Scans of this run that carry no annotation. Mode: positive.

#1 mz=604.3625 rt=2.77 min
<pre>
604.360;100
587.474;1
586.472;2
569.453;1
568.399;2
568.373;1
546.359;4
544.378;8
533.453;3
531.271;16
517.295;1
487.290;1
463.367;1
397.206;3
325.278;1
323.284;3
119.087;4
74.098;23
</pre>

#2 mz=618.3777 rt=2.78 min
<pre>
618.374;100
559.169;7
531.272;14
411.178;1
397.200;2
340.253;1
339.251;1
119.087;2
88.114;39
88.078;3
</pre>

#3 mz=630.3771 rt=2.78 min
<pre>
630.376;100
531.272;56
411.180;3
397.199;7
307.119;2
263.127;4
133.065;2
119.086;11
100.113;15
</pre>

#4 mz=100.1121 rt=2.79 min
<pre>
100.115;90
83.087;79
55.057;100
53.046;3
</pre>

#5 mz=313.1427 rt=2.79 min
<pre>
296.274;2
296.230;2
296.190;4
271.940;5
271.114;5
239.076;13
212.145;4
205.082;33
170.117;3
149.024;100
105.073;4
100.107;3
93.036;2
91.056;64
</pre>

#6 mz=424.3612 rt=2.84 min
<pre>
424.355;100
407.360;3
407.337;26
407.314;10
389.332;3
383.181;2
325.288;9
323.213;9
239.148;90
195.122;2
185.128;3
177.114;3
177.102;3
151.093;6
133.086;19
111.093;2
89.062;13
88.112;3
</pre>

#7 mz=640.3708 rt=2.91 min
<pre>
640.372;100
623.537;3
623.514;7
623.466;2
605.512;10
587.491;4
580.404;1
580.346;3
580.302;2
543.079;9
541.354;2
541.275;3
539.248;1
527.393;3
429.371;4
165.090;6
102.129;20
101.109;4
</pre>

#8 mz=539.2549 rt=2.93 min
<pre>
539.259;28
522.421;100
521.416;6
521.388;2
521.366;4
504.412;31
486.405;6
483.181;7
468.392;5
406.367;2
392.358;4
380.286;3
231.078;3
223.165;4
184.072;16
175.011;4
159.081;8
104.108;2
</pre>

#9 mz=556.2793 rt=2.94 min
<pre>
556.273;37
539.417;8
539.255;100
521.414;4
483.189;11
373.101;27
371.229;18
371.101;11
357.069;16
355.069;6
283.053;4
281.049;4
253.122;4
231.078;8
223.056;7
175.015;4
159.081;20
89.062;4
</pre>

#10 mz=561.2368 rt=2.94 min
<pre>
561.238;100
543.472;6
525.373;7
502.306;7
502.280;1
356.325;1
113.097;1
</pre>

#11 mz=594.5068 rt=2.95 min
<pre>
594.502;29
577.480;77
559.470;100
541.460;17
523.445;9
477.391;6
463.378;5
449.361;2
443.390;3
417.376;3
405.374;7
391.355;16
293.246;2
279.231;4
184.075;3
</pre>

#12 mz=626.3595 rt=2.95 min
<pre>
626.358;100
624.406;2
609.403;30
585.368;6
566.377;4
566.353;12
566.306;9
530.124;4
506.270;4
433.364;47
167.073;7
119.087;3
88.115;20
</pre>

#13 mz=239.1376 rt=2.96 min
<pre>
222.148;11
221.162;11
197.139;7
197.093;70
170.088;6
169.090;12
163.074;100
155.083;21
155.043;51
154.089;6
152.070;12
128.036;16
127.051;31
110.023;13
105.033;43
84.082;20
84.043;7
77.041;13
</pre>

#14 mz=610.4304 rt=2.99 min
<pre>
610.429;100
593.474;7
593.404;6
575.504;2
575.469;4
557.381;20
547.460;2
513.393;2
482.373;9
441.374;3
417.370;63
175.077;3
151.075;21
88.114;1
</pre>

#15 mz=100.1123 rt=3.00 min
<pre>
100.115;96
83.088;75
59.067;3
58.070;3
55.058;100
53.044;4
</pre>

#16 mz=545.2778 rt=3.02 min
<pre>
545.282;41
435.167;100
379.104;10
321.238;3
295.226;3
229.003;30
183.042;13
165.030;3
</pre>

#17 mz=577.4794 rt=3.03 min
<pre>
577.477;100
559.468;36
541.464;11
532.272;14
523.456;3
517.355;6
463.383;3
463.368;2
435.344;4
427.358;4
415.362;2
405.370;4
398.203;2
397.205;3
391.359;4
265.213;1
120.091;2
119.086;3
</pre>

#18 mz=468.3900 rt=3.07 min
<pre>
468.396;100
451.369;13
433.366;16
427.325;4
415.352;7
408.334;4
408.294;4
408.194;3
405.377;7
367.305;3
367.276;7
325.257;3
323.228;2
307.249;19
283.176;29
177.113;4
133.087;5
89.061;4
</pre>

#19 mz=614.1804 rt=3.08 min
<pre>
614.178;100
597.509;17
579.495;17
561.490;6
555.167;11
496.157;1
437.395;1
419.356;1
407.386;1
391.393;1
330.243;5
329.243;6
317.269;14
299.259;5
281.247;15
263.238;4
245.226;2
171.102;1
</pre>

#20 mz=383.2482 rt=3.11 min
<pre>
383.250;28
341.234;3
323.225;100
</pre>

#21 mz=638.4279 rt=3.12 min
<pre>
638.426;100
621.493;3
621.355;2
621.322;5
621.296;11
620.295;1
603.480;7
593.375;1
593.349;2
578.378;1
578.361;1
578.291;2
526.189;1
518.364;2
338.201;3
294.209;2
133.082;1
59.063;14
</pre>

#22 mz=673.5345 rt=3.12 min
<pre>
673.531;59
613.497;4
389.264;6
367.282;16
329.243;100
</pre>

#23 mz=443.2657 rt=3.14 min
<pre>
443.266;44
383.246;31
341.234;2
324.232;2
323.225;100
309.211;28
</pre>

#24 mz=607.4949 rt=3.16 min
<pre>
607.495;78
590.489;7
554.474;2
547.359;2
431.395;3
341.232;6
323.225;100
</pre>

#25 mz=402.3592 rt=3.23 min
<pre>
402.358;100
385.330;14
385.293;2
385.233;1
367.325;20
361.212;4
353.292;2
349.292;2
313.300;11
310.223;2
283.091;2
269.245;12
267.143;2
174.149;8
156.138;2
129.055;7
111.045;2
88.114;2
</pre>

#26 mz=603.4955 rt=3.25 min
<pre>
603.492;100
585.482;4
571.433;1
567.410;1
567.335;1
543.372;11
439.200;1
323.279;1
319.195;1
</pre>

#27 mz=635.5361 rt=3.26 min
<pre>
635.533;100
618.189;4
618.168;1
600.426;1
599.434;5
599.402;2
597.395;3
575.446;1
575.406;1
573.404;9
572.325;1
548.395;2
355.221;1
184.072;1
133.082;1
59.063;10
</pre>

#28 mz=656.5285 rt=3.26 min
<pre>
656.528;100
639.500;15
639.434;1
639.345;24
620.434;1
616.184;1
615.433;2
615.180;1
596.404;1
591.401;1
583.291;1
582.267;1
357.337;1
313.312;2
221.142;1
177.111;2
133.087;3
89.060;1
</pre>

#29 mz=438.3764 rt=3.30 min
<pre>
438.375;7
421.357;5
421.270;100
403.357;4
397.291;4
239.147;5
169.026;74
113.000;12
100.112;2
</pre>

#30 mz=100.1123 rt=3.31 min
<pre>
100.114;100
83.088;94
81.069;4
59.066;3
58.071;4
55.058;94
53.041;5
</pre>

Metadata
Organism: Homo sapiens
Material: postmortem serum
Method: positive mode
Clinical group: Sudden Infant Death Syndrome
Title: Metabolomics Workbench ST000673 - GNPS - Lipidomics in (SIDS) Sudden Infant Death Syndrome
